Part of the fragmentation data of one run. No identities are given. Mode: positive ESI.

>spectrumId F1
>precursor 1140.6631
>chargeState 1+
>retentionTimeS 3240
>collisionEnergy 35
MZ Int.
1010.5388 3
1011.4832 4
1054.5741 3
1081.5627 88
1082.5793 100
1111.5156 3
1112.6176 3
1121.5671 32
1122.5815 39

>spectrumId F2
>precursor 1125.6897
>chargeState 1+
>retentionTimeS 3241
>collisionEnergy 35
MZ Int.
996.5808 6
1039.6091 4
1066.4883 25
1067.5732 100
1068.5409 3
1097.7058 5
1106.8698 6
1107.6486 28

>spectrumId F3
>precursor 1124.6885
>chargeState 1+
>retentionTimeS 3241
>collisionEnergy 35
MZ Int.
994.5271 3
995.5618 6
1038.7117 4
1065.6732 36
1066.5917 100
1067.6204 4
1096.5980 4
1106.0356 12
1106.7180 20

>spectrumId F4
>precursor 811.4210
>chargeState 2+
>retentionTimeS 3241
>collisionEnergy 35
MZ Int.
666.2552 12
680.4041 52
722.9866 15
736.8098 100
737.5595 30
788.3447 14
1066.5060 7
1164.4790 8
1165.5010 18
1222.5625 11

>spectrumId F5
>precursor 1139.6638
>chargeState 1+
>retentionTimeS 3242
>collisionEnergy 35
MZ Int.
1010.5503 4
1053.5095 3
1081.5330 100
1082.6401 4
1111.4965 3
1121.5787 37

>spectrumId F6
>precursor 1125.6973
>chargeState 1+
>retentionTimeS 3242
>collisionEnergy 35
MZ Int.
995.5767 6
996.6381 4
1038.6656 4
1039.5872 3
1066.6158 100
1067.6169 64
1096.5881 3
1097.5455 3
1106.5947 22
1107.5626 19

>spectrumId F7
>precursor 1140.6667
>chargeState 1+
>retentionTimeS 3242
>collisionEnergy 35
MZ Int.
1010.5427 2
1011.6156 4
1054.5913 3
1081.5574 46
1082.5535 100
1112.7483 3
1121.7544 20
1122.6174 35

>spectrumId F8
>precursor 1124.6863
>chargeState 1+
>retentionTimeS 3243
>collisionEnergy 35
MZ Int.
864.5153 2
994.6404 3
995.5946 6
1038.5710 3
1065.7544 33
1066.6179 100
1067.5732 3
1096.6194 4
1105.7346 6
1106.6514 24

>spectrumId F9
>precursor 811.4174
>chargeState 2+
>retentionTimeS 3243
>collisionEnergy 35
MZ Int.
666.3745 18
679.7620 9
680.4581 50
722.8282 14
736.7814 100
737.4553 29
788.3289 15
793.6519 12
1066.5469 8
1165.5082 21

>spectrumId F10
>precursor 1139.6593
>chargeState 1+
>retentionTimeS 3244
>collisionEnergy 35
MZ Int.
1010.4854 4
1053.5459 3
1081.5432 100
1082.5203 3
1111.5955 3
1121.5603 37

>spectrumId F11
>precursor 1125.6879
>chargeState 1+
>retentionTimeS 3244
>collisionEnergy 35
MZ Int.
995.6709 6
996.6943 7
1038.8450 3
1039.7557 4
1065.9733 10
1066.8149 73
1067.6649 100
1097.7014 5
1106.5477 13
1107.5820 31

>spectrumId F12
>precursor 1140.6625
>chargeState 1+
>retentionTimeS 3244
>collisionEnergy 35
MZ Int.
1010.5156 3
1011.5804 4
1054.5493 3
1081.5793 75
1082.5911 100
1083.4705 2
1111.6472 3
1112.6038 3
1121.5574 29
1122.5654 43

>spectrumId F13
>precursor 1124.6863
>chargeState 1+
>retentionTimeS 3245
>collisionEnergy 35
MZ Int.
864.4889 2
995.5280 9
1038.6567 4
1065.8081 23
1066.6379 100
1067.6377 4
1096.6006 4
1105.7898 4
1106.6021 24

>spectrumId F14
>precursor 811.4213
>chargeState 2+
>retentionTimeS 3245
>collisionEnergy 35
MZ Int.
666.2780 13
680.2031 50
680.9271 20
722.7483 12
736.7980 100
737.4652 35
788.5087 28
793.6780 12
1066.3829 8
1165.4430 21

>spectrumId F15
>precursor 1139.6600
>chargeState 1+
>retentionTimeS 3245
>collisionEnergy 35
MZ Int.
1010.5255 4
1053.4807 3
1081.5292 100
1082.5116 3
1111.6292 3
1121.5916 41

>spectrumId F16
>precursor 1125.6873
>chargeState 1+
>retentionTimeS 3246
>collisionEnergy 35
MZ Int.
995.5068 3
996.6249 9
1039.6007 5
1066.0198 6
1067.0513 59
1067.6965 100
1068.6547 3
1097.6067 4
1106.6973 6
1107.6155 31

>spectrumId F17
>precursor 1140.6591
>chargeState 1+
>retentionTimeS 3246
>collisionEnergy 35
MZ Int.
1010.5137 2
1011.6226 4
1054.6023 3
1081.7123 67
1082.5994 100
1112.6655 3
1121.5726 21
1122.5562 42

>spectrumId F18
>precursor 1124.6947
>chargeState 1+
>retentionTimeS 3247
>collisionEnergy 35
MZ Int.
995.5028 9
1038.5951 4
1065.9017 21
1066.6230 100
1067.6855 4
1096.5984 5
1106.6202 30

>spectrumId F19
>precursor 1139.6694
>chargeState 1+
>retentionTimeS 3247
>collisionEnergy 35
MZ Int.
1010.4391 4
1053.5446 3
1081.5562 100
1082.6960 3
1111.6456 3
1121.5836 36

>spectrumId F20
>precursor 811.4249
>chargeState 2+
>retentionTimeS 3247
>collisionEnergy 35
MZ Int.
666.5744 13
680.2584 46
681.0309 17
722.9577 18
736.7985 100
737.5544 25
788.5209 25
794.1461 11
1066.5605 8
1165.4792 18

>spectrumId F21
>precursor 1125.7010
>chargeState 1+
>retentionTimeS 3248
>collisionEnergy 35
MZ Int.
995.6917 4
996.6382 6
1039.7100 4
1065.9310 5
1066.7271 43
1067.6377 100
1097.6876 4
1106.6665 8
1107.6343 26

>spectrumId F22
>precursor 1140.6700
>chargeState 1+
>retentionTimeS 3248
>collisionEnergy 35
MZ Int.
1010.5060 4
1011.5449 5
1053.4762 2
1054.5283 4
1081.6958 93
1082.6078 100
1111.5918 2
1112.5288 4
1121.5405 27
1122.5669 49

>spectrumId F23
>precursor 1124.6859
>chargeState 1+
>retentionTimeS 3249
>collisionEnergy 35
MZ Int.
864.4448 2
995.5490 8
1038.6211 4
1065.7386 15
1066.6310 100
1067.6152 4
1096.7040 4
1106.5752 27

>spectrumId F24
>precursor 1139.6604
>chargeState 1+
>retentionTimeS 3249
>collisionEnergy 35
MZ Int.
1010.4773 4
1053.5420 3
1081.5503 100
1082.5520 3
1111.4863 2
1121.5608 42

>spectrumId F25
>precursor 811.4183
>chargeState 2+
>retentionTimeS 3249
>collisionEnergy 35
MZ Int.
666.5201 15
680.2304 54
680.9246 16
723.2329 17
736.7569 100
737.4903 33
788.4906 24
793.5551 12
1165.5361 20
1222.5531 9

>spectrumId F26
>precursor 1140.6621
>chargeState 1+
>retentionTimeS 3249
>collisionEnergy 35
MZ Int.
1010.5779 4
1011.5781 3
1053.5674 3
1054.6473 3
1081.5264 85
1082.5583 100
1111.5928 3
1112.6613 3
1121.5955 31
1122.5847 42

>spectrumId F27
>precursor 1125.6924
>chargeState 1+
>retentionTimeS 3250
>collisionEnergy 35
MZ Int.
995.7263 6
996.6814 6
1039.6653 4
1065.9587 13
1066.6377 61
1067.5786 100
1068.6639 2
1097.6421 4
1106.6252 14
1107.6299 24

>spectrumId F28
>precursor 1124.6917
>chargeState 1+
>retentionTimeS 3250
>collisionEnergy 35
MZ Int.
995.4891 7
1038.5536 4
1065.6682 13
1066.6250 100
1067.7397 4
1096.5106 3
1106.5474 28

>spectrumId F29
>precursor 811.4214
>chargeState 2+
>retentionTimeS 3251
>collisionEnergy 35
MZ Int.
666.2635 18
680.2378 55
680.9780 14
722.7744 13
736.7722 100
737.4838 39
788.4863 26
793.6658 10
1165.4668 20
1222.5267 12

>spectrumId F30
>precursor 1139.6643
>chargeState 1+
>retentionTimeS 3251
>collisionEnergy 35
MZ Int.
1010.4745 4
1053.5559 3
1081.5397 100
1082.5941 5
1111.7292 3
1121.5967 41

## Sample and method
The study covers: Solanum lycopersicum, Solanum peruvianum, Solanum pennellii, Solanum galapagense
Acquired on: LTQ-FT (Thermo Fisher Scientific)
Sample: tissue: fruit; cultivar: LA0372; organism: Solanum peruvianum
Dataset: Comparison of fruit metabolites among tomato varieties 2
